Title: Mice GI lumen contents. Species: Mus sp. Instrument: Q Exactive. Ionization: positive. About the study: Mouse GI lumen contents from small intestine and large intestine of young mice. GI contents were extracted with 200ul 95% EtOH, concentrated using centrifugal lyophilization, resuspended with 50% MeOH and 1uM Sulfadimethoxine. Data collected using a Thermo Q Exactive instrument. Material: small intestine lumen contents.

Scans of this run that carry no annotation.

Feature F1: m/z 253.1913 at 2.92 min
53.901 ... 52
57.915 ... 53
63.007 ... 48
66.880 ... 57
90.977 ... 69
101.105 ... 60
123.081 ... 102
139.123 ... 140
162.015 ... 57
163.817 ... 59
191.162 ... 65
253.191 ... 999

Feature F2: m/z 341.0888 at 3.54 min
60.035 ... 38
70.996 ... 31
90.977 ... 287
91.893 ... 69
110.053 ... 45
133.076 ... 247
154.045 ... 38
163.076 ... 58
165.048 ... 70
177.048 ... 999
178.052 ... 61
204.957 ... 48
267.806 ... 47
341.089 ... 114

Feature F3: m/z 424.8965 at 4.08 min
64.019 ... 53
70.027 ... 57
78.086 ... 67
82.072 ... 60
90.977 ... 999
100.073 ... 61
147.017 ... 62
167.057 ... 60
182.877 ... 71
220.934 ... 654
274.980 ... 70
285.053 ... 69
288.922 ... 241
317.944 ... 66
420.483 ... 72

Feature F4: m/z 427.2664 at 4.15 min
52.024 ... 40
90.976 ... 107
112.071 ... 51
207.164 ... 52
272.707 ... 66
339.007 ... 59
427.266 ... 999

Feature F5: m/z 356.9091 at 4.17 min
50.056 ... 31
59.046 ... 33
69.943 ... 42
72.888 ... 37
74.072 ... 40
90.977 ... 999
129.054 ... 45
130.050 ... 52
179.166 ... 44
192.002 ... 40
220.934 ... 752
244.168 ... 46
279.088 ... 51
281.906 ... 51
288.921 ... 352
296.057 ... 44

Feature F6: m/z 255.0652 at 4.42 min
57.070 ... 60
59.943 ... 50
69.070 ... 114
81.070 ... 85
83.085 ... 69
89.060 ... 112
95.085 ... 124
97.065 ... 86
97.101 ... 74
109.101 ... 85
114.843 ... 66
121.101 ... 160
123.081 ... 63
132.903 ... 68
137.096 ... 116
214.918 ... 88
219.174 ... 69
232.928 ... 80
255.065 ... 999

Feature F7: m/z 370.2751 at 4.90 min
85.028 ... 81
90.977 ... 247
336.291 ... 83
370.275 ... 999

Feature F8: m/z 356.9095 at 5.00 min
50.971 ... 28
65.929 ... 36
90.977 ... 999
99.114 ... 41
187.887 ... 42
220.934 ... 603
288.922 ... 240

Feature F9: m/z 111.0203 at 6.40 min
58.065 ... 49
70.065 ... 45
77.999 ... 286
78.999 ... 92
79.997 ... 54
87.004 ... 501
88.004 ... 999
89.002 ... 364
97.009 ... 207
98.007 ... 114

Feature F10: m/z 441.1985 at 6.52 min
50.018 ... 32
52.045 ... 32
52.979 ... 34
90.977 ... 999
127.998 ... 44
133.086 ... 60
158.964 ... 332
181.049 ... 46
226.951 ... 130
239.103 ... 50
285.209 ... 45
329.218 ... 49
373.211 ... 833
374.214 ... 207

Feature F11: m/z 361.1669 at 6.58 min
80.948 ... 23
90.977 ... 999
91.892 ... 34
98.974 ... 25
113.012 ... 23
158.964 ... 516
163.075 ... 47
164.078 ... 23
184.889 ... 43
207.101 ... 22
211.026 ... 26
222.150 ... 28
223.026 ... 21
226.951 ... 131
255.298 ... 24
284.258 ... 24

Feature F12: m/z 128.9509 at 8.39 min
77.001 ... 45
77.999 ... 592
86.006 ... 68
87.004 ... 999
89.008 ... 20
96.009 ... 34
98.013 ... 23
111.968 ... 55
112.967 ... 80
113.964 ... 736

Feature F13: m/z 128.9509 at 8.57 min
77.001 ... 37
77.999 ... 537
84.044 ... 21
86.006 ... 71
87.004 ... 999
88.953 ... 51
96.009 ... 33
111.968 ... 46
112.967 ... 21
113.964 ... 649
